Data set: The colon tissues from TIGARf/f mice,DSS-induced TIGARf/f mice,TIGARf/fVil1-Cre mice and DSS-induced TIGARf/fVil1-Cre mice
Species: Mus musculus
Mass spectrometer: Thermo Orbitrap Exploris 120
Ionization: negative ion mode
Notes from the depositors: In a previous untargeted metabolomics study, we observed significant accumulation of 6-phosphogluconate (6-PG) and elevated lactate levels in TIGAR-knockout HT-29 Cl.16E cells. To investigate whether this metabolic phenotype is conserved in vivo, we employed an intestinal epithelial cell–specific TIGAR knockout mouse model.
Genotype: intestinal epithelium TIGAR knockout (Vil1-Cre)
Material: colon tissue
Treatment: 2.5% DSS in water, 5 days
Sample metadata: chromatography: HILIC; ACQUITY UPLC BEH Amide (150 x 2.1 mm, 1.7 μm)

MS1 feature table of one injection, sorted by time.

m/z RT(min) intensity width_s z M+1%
180.0277 5.11 3.5e5 4 - -
210.0383 5.11 2.3e5 3 - -
215.0663 5.11 1.5e5 8 - -
254.0340 5.12 7.1e5 2 1 7
125.0245 5.12 2.3e5 4 - -
221.0667 5.12 4.7e5 6 1 10
220.9959 5.12 2.1e5 28 - -
219.9775 5.12 1.9e5 25 - -
183.0022 5.13 5.0e5 6 - -
174.9925 5.13 2.4e5 29 - -
257.0434 5.13 2.0e5 6 1 16
236.9711 5.14 4.0e5 29 - -
305.0231 5.14 3.2e5 29 - -
110.0612 5.15 2.0e5 3 - -
381.0085 5.16 2.3e5 26 - -
212.0904 5.17 5.4e5 4 1 9
83.0251 5.17 2.3e5 11 - -
116.9725 5.17 2.3e5 25 - -
169.8777 5.17 2.0e5 56 - -
119.0170 5.18 2.8e5 9 - -
111.0200 5.18 2.6e5 3 - -
357.0610 5.19 5.2e5 2 1 23
254.0340 5.20 3.7e5 3 1 7
87.0088 5.21 4.9e5 2 - -
120.0316 5.21 3.2e5 4 - -
112.9856 5.23 1.1e6 2 - -
162.9399 5.23 2.9e5 9 - -
127.0013 5.23 1.9e5 7 - -
189.0405 5.24 1.2e6 2 1 8
129.0194 5.24 3.5e5 3 - -
193.0718 5.25 2.1e5 3 - -
158.9391 5.26 5.6e5 29 - -
120.0316 5.26 3.2e5 1 - -
88.0404 5.26 2.7e5 1 - -
282.0844 5.26 5.7e5 2 1 12
83.0251 5.27 2.7e5 7 - -
117.0192 5.27 3.3e5 3 - -
130.0510 5.28 1.2e6 1 1 5
111.0200 5.28 6.1e5 3 1 5
88.0404 5.28 5.1e5 2 - -
215.0280 5.28 2.4e5 2 - -
256.0593 5.28 2.3e5 13 - -
155.0099 5.28 1.8e5 2 - -
179.0561 5.28 1.7e5 7 - -
103.0401 5.28 3.2e5 9 - -
267.0725 5.29 2.8e5 3 1 13
129.0194 5.29 2.7e5 2 - -
310.1144 5.29 1.8e5 4 - -
409.3108 5.29 1.3e6 20 1 30
117.0193 5.29 5.7e5 2 1 5
75.0088 5.29 4.7e5 5 - -
99.0088 5.29 3.8e5 3 - -
221.0307 5.29 1.9e5 5 - -
177.0405 5.30 4.7e5 3 1 6
159.0299 5.30 2.8e5 3 - -
287.9942 5.30 5.0e5 7 - -
174.0020 5.30 4.5e5 5 1 5
215.0650 5.31 2.9e5 3 - -
213.0172 5.31 2.7e5 10 - -
169.0619 5.31 1.8e5 2 - -
218.9583 5.31 1.6e5 27 - -
112.9856 5.31 1.1e6 6 - -
212.0904 5.31 3.0e5 4 - -
218.0064 5.32 5.8e5 28 - -
83.0251 5.32 2.7e5 8 - -
103.0401 5.33 2.4e5 1 - -
116.0353 5.33 2.9e5 2 - -
299.0062 5.34 6.2e5 27 - -
119.9470 5.34 2.0e5 3 - -
222.0983 5.34 8.7e5 3 1 9
240.9696 5.34 2.3e5 50 - -
285.0940 5.34 1.6e5 2 - -
258.0750 5.35 3.2e5 2 - -
87.0087 5.37 3.7e5 1 - -
203.0231 5.37 1.8e5 28 - -
201.0255 5.37 1.2e6 28 - -
88.0403 5.37 2.3e5 1 - -
234.9758 5.38 1.0e6 32 - -
112.9225 5.38 2.2e5 7 - -
143.9915 5.38 5.7e5 16 - -
88.0404 5.39 4.8e5 2 - -
300.1065 5.39 2.1e5 2 1 14
303.0811 5.39 2.0e5 2 - -
119.9470 5.40 1.9e5 10 - -
374.9916 5.40 1.8e5 25 - -
302.0552 5.41 7.7e5 2 1 9
75.0088 5.41 2.0e5 1 - -
134.0472 5.41 9.9e5 2 - -
113.0244 5.41 4.0e5 2 - -
112.9856 5.42 1.1e6 4 1 3
257.0434 5.42 7.0e5 4 1 10
284.0624 5.42 5.9e5 4 1 10
203.0561 5.42 2.1e5 4 - -
221.0667 5.43 8.3e5 4 1 9
165.0339 5.43 6.8e5 2 1 4
125.0245 5.43 2.0e5 5 - -
103.0401 5.43 5.3e5 3 - -
75.0088 5.43 2.3e5 4 - -
183.0275 5.44 3.0e5 5 - -
83.0251 5.44 2.5e5 5 - -
